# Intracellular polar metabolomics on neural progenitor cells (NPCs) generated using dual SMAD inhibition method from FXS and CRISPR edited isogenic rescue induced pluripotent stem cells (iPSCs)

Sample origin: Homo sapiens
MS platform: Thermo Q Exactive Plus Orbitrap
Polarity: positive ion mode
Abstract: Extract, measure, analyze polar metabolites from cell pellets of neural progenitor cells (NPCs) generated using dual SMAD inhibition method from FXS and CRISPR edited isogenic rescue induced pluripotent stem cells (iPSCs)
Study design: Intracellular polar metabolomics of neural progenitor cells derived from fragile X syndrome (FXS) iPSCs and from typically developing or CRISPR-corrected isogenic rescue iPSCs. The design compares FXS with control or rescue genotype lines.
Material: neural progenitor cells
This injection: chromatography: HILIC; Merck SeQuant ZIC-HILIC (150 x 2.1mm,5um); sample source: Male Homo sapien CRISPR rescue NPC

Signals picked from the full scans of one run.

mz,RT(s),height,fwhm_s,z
206.102,758,3.9e4,6,-
209.149,758,3.4e4,20,-
125.060,758,2.6e4,7,-
156.149,760,5.2e4,19,-
120.066,760,4.6e4,74,-
133.079,760,4.2e4,28,-
280.186,760,3.9e4,13,-
257.967,760,3.5e4,29,-
109.101,761,4.5e4,29,-
105.099,761,3.2e4,10,-
118.082,763,9.7e4,52,-
120.081,763,4.7e4,151,-
163.075,763,4.6e4,9,-
204.123,763,4.4e4,26,-
117.139,763,4.4e4,54,-
211.144,763,3.5e4,9,-
180.044,764,4.1e4,20,-
285.200,765,4.2e4,16,-
150.027,765,3.3e4,13,-
163.123,767,3.5e4,22,-
205.097,767,3.1e4,10,-
192.102,768,7.6e4,30,-
269.211,768,5.0e4,155,-
157.028,768,4.0e4,7,-
296.045,768,3.7e4,26,-
196.097,768,3.6e4,16,-
160.116,768,3.6e4,13,-
618.072,770,6.8e4,19,-
74.099,770,5.5e4,19,-
122.086,770,4.6e4,28,-
168.102,770,4.5e4,98,-
172.169,770,3.8e4,9,-
136.067,770,3.7e4,13,-
398.264,770,3.0e4,10,-
222.112,771,6.9e4,36,-
117.066,771,3.7e4,49,-
105.111,771,3.4e4,17,-
259.956,773,3.4e4,12,-
91.055,774,9.9e4,32,-
617.947,774,5.8e4,6,-
268.118,774,4.5e4,7,-
75.094,774,4.4e4,97,-
120.066,774,4.0e4,17,-
71.061,776,3.1e4,14,-
83.086,777,4.5e4,70,-
89.073,777,4.2e4,14,-
201.972,777,4.2e4,77,-
178.086,777,4.1e4,112,-
208.133,777,4.1e4,38,-
205.086,777,3.4e4,14,-
149.082,777,3.1e4,13,-
233.967,777,3.1e4,10,-
706.224,779,5.9e4,14,-
174.160,779,4.7e4,20,-
358.233,779,4.0e4,32,-
142.142,779,3.9e4,10,-
156.065,779,3.9e4,26,-
158.092,780,2.2e5,22,-
710.076,780,6.0e4,36,-
157.108,780,4.2e4,19,-
193.122,780,3.5e4,20,-
166.134,780,3.4e4,16,-
128.954,780,3.3e4,10,-
257.967,780,3.0e4,12,-
219.109,781,1.6e5,19,-
197.101,781,1.1e5,14,-
198.080,781,6.4e4,39,-
74.099,781,5.4e4,19,-
88.079,781,5.3e4,32,-
150.091,781,4.7e4,52,-
163.144,781,4.6e4,96,-
150.055,781,4.0e4,19,-
280.186,781,4.0e4,9,-
174.149,781,3.4e4,28,-
167.093,781,3.0e4,14,-
176.116,783,2.3e5,19,-
292.186,783,6.4e4,104,-
175.129,783,4.2e4,12,-
160.116,783,3.4e4,9,-
414.877,784,4.3e4,17,-
206.102,786,3.6e4,20,-
113.090,787,9.4e4,29,-
247.176,787,9.0e4,17,-
709.932,787,6.1e4,22,-
229.166,789,1.8e5,26,-
180.113,789,4.2e4,120,-
184.097,789,3.9e4,14,-
296.045,789,3.6e4,30,-
268.186,789,3.4e4,39,-
223.154,789,3.0e4,16,-
101.116,790,4.4e4,6,-
279.101,790,3.3e4,26,-
172.112,792,4.9e4,136,-
259.956,792,4.6e4,25,-
210.133,792,4.1e4,88,-
172.169,792,4.1e4,17,-
97.084,792,3.7e4,36,-
154.123,792,3.7e4,25,-
201.160,792,3.2e4,23,-
428.036,792,3.1e4,9,-
365.206,793,4.1e4,62,-
188.129,793,4.0e4,17,-
206.067,794,4.8e4,30,-
122.086,794,4.6e4,9,-
105.106,794,4.0e4,23,-
95.086,794,4.0e4,26,-
133.101,796,4.3e4,39,-
136.067,796,4.1e4,23,-
234.185,796,3.8e4,43,-
200.058,796,3.6e4,87,-
170.117,796,3.2e4,28,-
119.086,797,1.2e5,276,-
118.082,797,9.3e4,68,-
198.080,797,6.7e4,39,-
130.109,800,6.1e4,23,-
190.097,800,5.2e4,46,-
152.082,800,4.5e4,152,-
285.200,800,3.4e4,13,-
710.076,802,8.1e4,10,-
88.079,802,5.2e4,20,-
123.060,802,4.7e4,7,-
240.142,802,4.6e4,26,-
268.118,802,4.5e4,7,-
128.090,803,4.0e4,45,-
122.086,805,4.2e4,19,-
148.087,805,4.0e4,30,-
400.243,805,3.2e4,13,-
120.066,806,4.0e4,51,-
126.077,806,2.9e4,12,-
206.024,807,8.4e4,9,-
142.106,807,5.1e4,183,-
319.923,807,3.7e4,7,-
150.055,807,3.0e4,13,-
183.079,809,4.0e4,29,-
128.082,809,3.9e4,43,-
529.971,809,3.5e4,20,-
209.128,809,3.3e4,12,-
706.080,810,6.9e4,68,-
216.087,810,3.4e4,10,-
177.957,810,2.9e4,13,-
122.078,810,2.7e4,9,-
127.087,812,4.4e5,7,-
126.066,812,4.9e4,235,-
122.060,812,3.8e4,9,-
617.822,813,4.5e4,12,-
164.930,813,4.1e4,25,-
103.123,813,3.3e4,16,-
239.106,815,2.1e5,6,-
91.055,815,1.1e5,33,-
122.096,815,4.9e4,159,-
200.092,815,4.5e4,138,-
207.017,815,3.7e4,26,-
85.029,815,2.9e4,17,-
168.102,816,4.8e4,149,-
828.087,816,4.8e4,20,-
122.086,816,4.7e4,19,-
710.219,816,4.3e4,25,-
109.101,816,3.9e4,22,-
102.013,816,3.8e4,29,-
107.070,816,3.4e4,13,-
164.107,816,3.0e4,32,-
198.112,818,3.0e4,9,-
617.947,819,5.5e4,28,-
101.116,819,4.3e4,36,-
134.071,819,3.7e4,12,-
154.123,819,3.1e4,7,-
188.139,819,2.8e4,22,-
358.233,821,3.7e4,20,-
157.028,821,3.5e4,9,-
150.027,821,3.5e4,45,-
174.076,821,3.3e4,13,-
205.086,822,4.1e4,10,-
376.873,822,3.3e4,20,-
155.990,822,3.2e4,33,-
176.118,823,1.1e5,43,-
268.118,823,5.1e4,12,-
208.133,823,3.9e4,29,-
509.006,823,2.9e4,10,-
175.108,825,3.7e4,14,-
125.060,825,3.1e4,20,-
212.103,826,5.4e4,17,-
123.051,826,4.9e4,48,-
133.101,826,4.8e4,29,-
136.067,826,3.7e4,16,-
706.225,829,4.3e4,13,-
150.055,829,3.7e4,19,-
201.160,829,3.5e4,38,-
188.129,829,3.5e4,7,-
400.243,829,3.3e4,13,-
223.154,831,4.5e4,74,-
175.086,831,3.9e4,9,-
91.055,832,9.1e4,25,-
122.086,832,4.9e4,9,-
123.060,832,4.9e4,16,-
73.077,832,4.2e4,26,-
828.087,832,4.1e4,13,-
279.101,832,3.9e4,14,-
134.060,832,3.1e4,13,-
212.105,834,4.6e4,43,-
206.102,834,4.1e4,22,-
